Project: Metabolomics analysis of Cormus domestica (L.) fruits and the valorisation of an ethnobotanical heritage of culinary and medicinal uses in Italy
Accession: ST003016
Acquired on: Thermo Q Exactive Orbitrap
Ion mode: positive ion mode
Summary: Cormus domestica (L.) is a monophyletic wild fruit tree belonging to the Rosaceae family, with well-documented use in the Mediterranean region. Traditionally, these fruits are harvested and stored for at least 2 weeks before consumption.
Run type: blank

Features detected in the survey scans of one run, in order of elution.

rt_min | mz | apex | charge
0.39 | 97.0075 | 6.1e5 | -
0.39 | 148.0183 | 5.1e5 | -
0.39 | 78.9968 | 3.3e5 | -
0.40 | 158.0123 | 2.2e6 | -
0.40 | 200.9127 | 2.0e6 | -
0.40 | 154.9072 | 2.0e6 | -
0.40 | 166.9863 | 2.0e6 | -
0.40 | 128.0191 | 2.0e6 | 1
0.40 | 86.9926 | 1.9e6 | 1
0.40 | 191.0225 | 1.8e6 | -
0.40 | 180.9014 | 1.8e6 | -
0.40 | 153.0069 | 1.7e6 | -
0.40 | 106.9630 | 1.7e6 | -
0.40 | 132.9025 | 1.6e6 | -
0.40 | 179.9026 | 1.6e6 | -
0.40 | 181.0018 | 1.5e6 | -
0.40 | 142.0348 | 1.5e6 | -
0.40 | 177.0068 | 1.4e6 | -
0.40 | 147.0136 | 1.4e6 | -
0.40 | 137.0293 | 1.2e6 | -
0.40 | 228.9077 | 1.0e6 | -
0.40 | 132.9980 | 9.9e5 | -
0.40 | 109.9785 | 9.5e5 | -
0.40 | 171.9916 | 9.4e5 | -
0.40 | 232.9279 | 8.7e5 | -
0.40 | 214.9283 | 7.7e5 | -
0.40 | 110.0086 | 7.6e5 | -
0.40 | 107.4758 | 6.9e5 | -
0.40 | 98.4705 | 6.8e5 | -
0.40 | 114.4836 | 6.7e5 | -
0.40 | 150.9131 | 6.6e5 | -
0.40 | 126.9366 | 6.0e5 | -
0.40 | 178.9014 | 5.7e5 | -
0.40 | 131.9612 | 5.6e5 | -
0.40 | 151.0450 | 5.1e5 | -
0.40 | 176.9705 | 4.7e5 | -
0.40 | 208.9547 | 4.7e5 | -
0.40 | 149.9717 | 4.7e5 | -
0.40 | 140.9615 | 4.2e5 | -
0.40 | 223.9286 | 4.1e5 | -
0.40 | 105.4783 | 4.0e5 | -
0.40 | 168.9230 | 4.0e5 | -
0.40 | 164.9288 | 3.9e5 | -
0.40 | 128.9335 | 3.8e5 | -
0.40 | 242.9290 | 3.6e5 | -
0.40 | 195.0176 | 3.5e5 | -
0.40 | 199.9132 | 3.4e5 | -
0.40 | 256.8945 | 3.4e5 | -
0.40 | 123.4888 | 3.1e5 | -
0.40 | 190.9792 | 2.9e5 | -
0.40 | 114.9875 | 2.9e5 | -
0.40 | 193.0018 | 2.9e5 | -
0.40 | 130.5256 | 2.7e5 | -
0.41 | 141.0136 | 2.2e6 | -
0.41 | 113.0188 | 2.1e6 | -
0.41 | 160.9597 | 1.8e6 | -
0.41 | 155.0292 | 1.8e6 | -
0.41 | 247.0123 | 1.5e6 | -
0.41 | 162.9585 | 1.3e6 | -
0.41 | 88.9524 | 1.1e6 | -
0.41 | 174.9914 | 7.3e5 | -
0.41 | 123.0031 | 7.2e5 | -
0.41 | 214.9173 | 5.6e5 | -
0.41 | 165.0242 | 4.8e5 | -
0.41 | 139.5308 | 4.7e5 | -
0.41 | 186.9582 | 4.4e5 | -
0.41 | 105.9628 | 4.0e5 | -
0.41 | 249.0454 | 3.8e5 | -
0.41 | 229.0017 | 3.7e5 | -
0.41 | 172.9425 | 3.2e5 | -
0.41 | 205.0117 | 2.8e5 | -
0.41 | 79.0178 | 2.8e5 | -
0.41 | 153.9078 | 2.7e5 | -
0.41 | 90.5258 | 2.7e5 | -
0.41 | 136.0348 | 2.6e5 | -
0.41 | 146.9440 | 4.1e5 | -
0.43 | 156.0419 | 1.5e6 | 1
0.43 | 167.0312 | 6.9e5 | -
0.43 | 164.9973 | 6.1e5 | -
0.43 | 220.9343 | 6.0e5 | -
0.43 | 142.9385 | 5.9e5 | -
0.43 | 145.0260 | 5.5e5 | -
0.43 | 200.9585 | 5.1e5 | -
0.43 | 164.9203 | 5.1e5 | -
0.43 | 152.9470 | 4.6e5 | -
0.43 | 211.0027 | 4.2e5 | -
0.43 | 288.9219 | 4.1e5 | -
0.43 | 171.0622 | 3.8e5 | -
0.43 | 201.0158 | 3.4e5 | -
0.43 | 183.0260 | 3.4e5 | -
0.43 | 225.0183 | 2.8e5 | -
0.44 | 173.0782 | 1.5e6 | -
0.44 | 214.9741 | 4.7e5 | -
0.44 | 294.9388 | 4.7e5 | -
0.44 | 80.9477 | 4.2e5 | -
0.45 | 164.1280 | 1.1e6 | -
0.45 | 221.0419 | 9.8e5 | -
0.45 | 104.1069 | 9.4e5 | -
0.45 | 172.0941 | 5.4e5 | -
0.45 | 90.0913 | 4.1e5 | -
0.45 | 225.0343 | 4.0e5 | -
0.45 | 150.1123 | 2.7e5 | -
0.46 | 198.0971 | 1.7e6 | -
0.46 | 280.9954 | 1.1e6 | -
0.46 | 383.1158 | 7.9e5 | -
0.46 | 279.9875 | 6.4e5 | -
0.46 | 282.9958 | 4.6e5 | -
0.46 | 249.0453 | 4.5e5 | -
0.46 | 288.9894 | 4.2e5 | -
0.46 | 261.9769 | 3.1e5 | -
0.46 | 274.9316 | 2.9e5 | -
0.46 | 287.9899 | 2.6e5 | -
0.46 | 180.0865 | 1.9e6 | -
0.46 | 106.0862 | 9.2e5 | -
0.47 | 227.9380 | 3.7e5 | -
0.47 | 74.0963 | 2.4e6 | -
0.48 | 127.0725 | 1.1e6 | -
0.48 | 115.0365 | 6.8e5 | -
0.48 | 365.1053 | 6.0e5 | -
0.49 | 152.0471 | 2.2e6 | -
0.49 | 116.0705 | 1.2e6 | -
0.49 | 154.0442 | 7.3e5 | -
0.49 | 224.1279 | 5.6e5 | -
0.49 | 144.1018 | 4.9e5 | -
0.49 | 134.0811 | 3.4e5 | -
0.49 | 143.0338 | 1.6e6 | -
0.49 | 88.1120 | 1.4e6 | -
0.49 | 138.0912 | 6.6e5 | -
0.49 | 124.0392 | 6.6e5 | -
0.49 | 136.0617 | 6.5e5 | -
0.49 | 172.1330 | 5.3e5 | -
0.49 | 163.1227 | 4.2e5 | -
0.49 | 86.0963 | 4.1e5 | -
0.49 | 139.0501 | 3.9e5 | -
0.49 | 170.1174 | 3.3e5 | -
0.49 | 135.0439 | 3.0e5 | -
0.49 | 175.0603 | 3.0e5 | -
0.49 | 179.1176 | 2.8e5 | -
0.50 | 136.1120 | 1.8e6 | 1
0.50 | 161.9811 | 1.1e6 | -
0.50 | 98.9841 | 1.1e6 | -
0.50 | 122.9738 | 1.1e6 | -
0.50 | 210.1486 | 7.6e5 | -
0.50 | 205.9873 | 7.3e5 | -
0.50 | 118.1225 | 6.9e5 | -
0.50 | 108.0807 | 6.9e5 | -
0.50 | 210.1123 | 6.5e5 | -
0.50 | 132.1018 | 4.1e5 | -
0.50 | 152.1068 | 4.1e5 | -
0.50 | 166.0862 | 4.0e5 | -
0.50 | 100.1120 | 4.0e5 | -
0.50 | 170.9815 | 3.9e5 | -
0.50 | 196.1330 | 3.8e5 | -
0.50 | 130.0862 | 3.6e5 | -
0.50 | 157.0106 | 3.6e5 | -
0.50 | 152.0705 | 3.5e5 | -
0.50 | 223.9795 | 3.5e5 | -
0.50 | 133.0606 | 3.2e5 | -
0.50 | 130.0498 | 3.0e5 | -
0.50 | 222.1123 | 7.7e5 | -
0.50 | 205.0031 | 4.4e5 | -
0.50 | 156.1382 | 3.9e5 | -
0.50 | 180.1017 | 3.7e5 | -
0.50 | 153.0545 | 3.5e5 | -
0.50 | 119.9867 | 3.3e5 | -
0.50 | 114.0549 | 3.0e5 | -
0.50 | 149.9973 | 2.7e5 | -
0.51 | 136.9894 | 1.8e6 | -
0.51 | 107.0702 | 1.8e6 | -
0.51 | 127.9792 | 1.7e6 | -
0.51 | 124.0967 | 1.3e6 | -
0.51 | 89.0596 | 9.3e5 | -
0.51 | 157.0833 | 8.9e5 | -
0.51 | 145.9897 | 8.0e5 | -
0.51 | 191.0225 | 7.5e5 | -
0.51 | 166.1225 | 7.3e5 | -
0.51 | 146.1538 | 7.0e5 | -
0.51 | 181.0286 | 5.7e5 | -
0.51 | 139.0388 | 5.2e5 | -
0.51 | 151.0050 | 5.2e5 | -
0.51 | 127.0752 | 4.1e5 | -
0.51 | 196.1542 | 3.9e5 | -
0.51 | 169.0465 | 3.6e5 | -
0.51 | 231.0837 | 3.4e5 | -
0.52 | 173.9847 | 2.3e6 | -
0.52 | 123.0996 | 1.7e6 | -
0.52 | 152.1280 | 6.0e5 | -
0.52 | 138.0548 | 4.8e5 | -
0.52 | 126.0548 | 3.6e5 | -
0.52 | 144.1382 | 3.5e5 | -
0.52 | 240.1803 | 3.1e5 | -
0.52 | 214.9880 | 3.0e5 | -
0.52 | 206.9949 | 2.7e5 | -
0.52 | 208.1330 | 7.6e5 | -
0.53 | 134.0353 | 3.5e5 | -
0.53 | 174.9754 | 1.4e6 | -
0.53 | 176.9743 | 9.8e5 | -
0.53 | 171.0333 | 7.1e5 | -
0.53 | 126.9813 | 7.1e5 | -
0.53 | 172.0324 | 6.8e5 | -
